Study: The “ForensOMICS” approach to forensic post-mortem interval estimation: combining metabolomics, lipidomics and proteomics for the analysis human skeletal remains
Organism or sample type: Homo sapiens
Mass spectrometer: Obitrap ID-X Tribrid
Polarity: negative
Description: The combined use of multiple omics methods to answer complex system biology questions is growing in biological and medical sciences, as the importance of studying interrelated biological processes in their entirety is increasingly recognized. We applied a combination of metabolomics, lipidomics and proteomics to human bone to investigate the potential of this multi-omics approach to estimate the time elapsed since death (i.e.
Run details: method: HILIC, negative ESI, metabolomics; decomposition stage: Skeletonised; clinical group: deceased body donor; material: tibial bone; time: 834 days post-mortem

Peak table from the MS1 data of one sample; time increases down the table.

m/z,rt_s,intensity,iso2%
680.494,178,5.7e4,-
686.427,178,5.5e4,-
479.318,178,5.4e4,-
622.416,178,5.3e4,-
648.518,178,5.2e4,-
561.301,178,4.8e4,-
450.368,178,4.8e4,-
542.361,178,4.4e4,-
769.522,178,3.8e4,-
541.372,178,3.7e4,-
607.442,178,1.1e5,-
605.426,178,5.7e4,-
512.430,178,5.6e4,-
670.464,178,5.1e4,-
383.289,178,3.5e4,-
809.553,179,9.8e4,-
610.350,179,6.8e4,-
836.571,179,3.7e4,-
625.259,179,3.7e4,-
416.281,180,8.1e4,-
837.619,180,6.5e4,-
507.321,180,4.7e4,-
695.402,180,4.5e4,-
484.373,180,4.5e4,-
671.448,180,4.1e4,-
1114.012,180,3.9e4,-
653.447,180,3.5e4,-
1123.806,180,7.3e4,33
491.317,181,6.6e4,-
578.866,181,4.0e4,-
628.426,181,3.7e4,-
377.163,181,1.6e5,-
1065.693,181,7.7e4,-
933.558,181,5.2e4,-
467.335,182,5.7e4,-
645.297,182,5.0e4,-
489.310,182,4.1e4,-
1055.668,182,3.6e4,-
1082.684,182,3.6e4,-
1179.669,182,3.5e4,-
537.377,183,1.5e5,-
478.363,183,1.0e5,-
852.603,183,6.8e4,-
638.345,183,6.4e4,-
1180.672,183,4.5e4,-
419.351,183,1.4e5,-
825.583,184,1.5e5,34
465.356,184,7.0e4,-
385.330,184,4.9e4,-
541.358,184,4.2e4,-
903.598,184,3.8e4,-
567.410,184,2.1e5,-
557.382,184,9.5e4,25
501.310,184,8.5e4,-
993.566,184,6.1e4,-
521.404,184,4.5e4,-
625.450,184,4.1e4,-
527.379,185,1.7e5,-
500.360,185,1.0e5,33
949.588,185,8.9e4,29
615.423,185,5.0e4,-
540.399,185,3.8e4,-
642.442,185,3.7e4,-
624.366,185,1.5e5,14
483.299,185,7.5e4,-
495.366,185,5.9e4,-
681.387,185,5.0e4,-
635.405,185,4.0e4,-
783.537,186,4.4e4,-
1019.582,186,3.6e4,-
464.312,187,4.0e4,-
554.379,187,3.9e4,-
578.378,187,3.5e4,-
667.463,187,1.7e5,12
601.466,187,1.4e5,-
823.569,187,1.3e5,-
967.566,187,5.3e4,60
994.575,187,5.3e4,-
1091.572,187,4.6e4,-
695.494,188,1.0e5,-
947.573,188,9.5e4,-
657.433,188,8.2e4,33
655.419,188,7.8e4,-
977.594,188,7.0e4,-
781.439,188,4.6e4,-
850.588,188,4.6e4,-
684.452,188,4.2e4,-
701.423,188,3.6e4,-
507.439,188,1.1e5,-
506.310,188,5.8e4,-
620.287,188,4.3e4,-
627.446,189,4.1e4,-
369.299,189,2.0e5,-
549.450,189,1.1e5,-
824.572,189,8.0e4,-
948.576,189,6.6e4,-
901.584,189,4.6e4,-
493.334,190,8.0e4,-
730.327,190,5.8e4,-
662.472,190,4.1e4,-
698.468,191,1.8e5,-
749.465,191,1.5e5,-
807.581,191,1.5e5,-
356.323,191,1.0e5,-
445.258,191,9.2e4,-
720.489,191,7.3e4,-
521.292,191,6.2e4,-
459.346,191,5.4e4,-
635.472,191,5.2e4,-
406.250,191,4.8e4,-
490.294,191,4.8e4,-
560.347,191,4.4e4,-
530.256,191,1.4e5,-
484.266,191,7.2e4,-
645.298,191,4.6e4,-
922.561,191,4.2e4,-
723.434,191,4.2e4,-
652.361,191,4.0e4,-
921.558,191,3.8e4,-
369.169,192,2.1e5,-
354.242,192,9.4e4,-
797.553,192,6.4e4,-
626.447,192,3.8e4,-
1121.558,192,9.0e4,35
684.337,192,4.3e4,-
633.297,193,1.0e5,-
1075.569,193,8.1e4,-
509.292,193,7.8e4,-
382.339,193,6.3e4,-
575.465,194,2.0e5,-
536.311,194,1.6e5,12
961.575,194,1.1e5,20
451.341,194,7.7e4,-
399.263,194,6.7e4,-
368.258,194,5.5e4,-
693.478,194,3.8e4,-
511.289,194,3.7e4,-
587.307,194,3.6e4,-
1127.639,194,1.8e5,25
821.470,194,1.2e5,-
524.405,194,6.1e4,-
1012.666,194,5.3e4,-
541.395,194,5.2e4,-
638.382,194,4.2e4,-
461.336,194,3.7e4,-
724.484,195,9.3e4,-
775.481,195,7.3e4,-
699.467,195,8.6e4,-
574.326,195,6.8e4,-
556.271,195,6.0e4,-
746.505,195,4.3e4,-
853.655,195,4.2e4,-
1153.655,195,3.9e4,-
533.336,196,1.5e5,-
739.520,196,6.6e4,-
514.350,196,5.2e4,-
487.330,196,5.0e4,-
805.371,196,4.7e4,-
380.257,196,3.6e4,-
459.284,196,8.2e4,-
413.336,196,5.6e4,-
706.432,196,4.0e4,-
822.472,197,7.6e4,-
737.383,197,6.5e4,-
618.399,197,5.5e4,-
669.397,198,1.3e5,-
513.346,198,1.3e5,-
536.423,198,8.8e4,-
653.371,198,3.7e4,-
734.504,198,2.1e5,10
1183.917,198,1.8e5,34
559.345,198,9.8e4,-
772.374,198,8.3e4,-
1171.878,198,6.5e4,-
530.300,198,6.3e4,-
412.121,198,6.2e4,-
807.476,198,6.2e4,-
726.384,198,6.1e4,-
517.298,198,5.1e4,-
576.429,198,4.2e4,-
659.313,198,3.7e4,-
649.486,199,1.2e5,-
678.434,199,4.0e4,-
605.334,199,3.7e4,-
531.321,200,1.7e5,-
835.485,200,1.4e5,-
557.455,200,6.2e4,-
546.295,201,1.5e5,-
933.758,201,1.2e5,-
1050.589,201,1.0e5,-
677.431,201,7.7e4,-
789.497,201,5.4e4,-
479.408,201,5.4e4,-
650.490,201,4.2e4,-
562.326,201,3.8e4,-
634.342,201,3.8e4,-
624.518,201,3.6e4,-
751.519,201,3.6e4,-
837.489,201,3.5e4,-
512.405,201,3.5e4,-
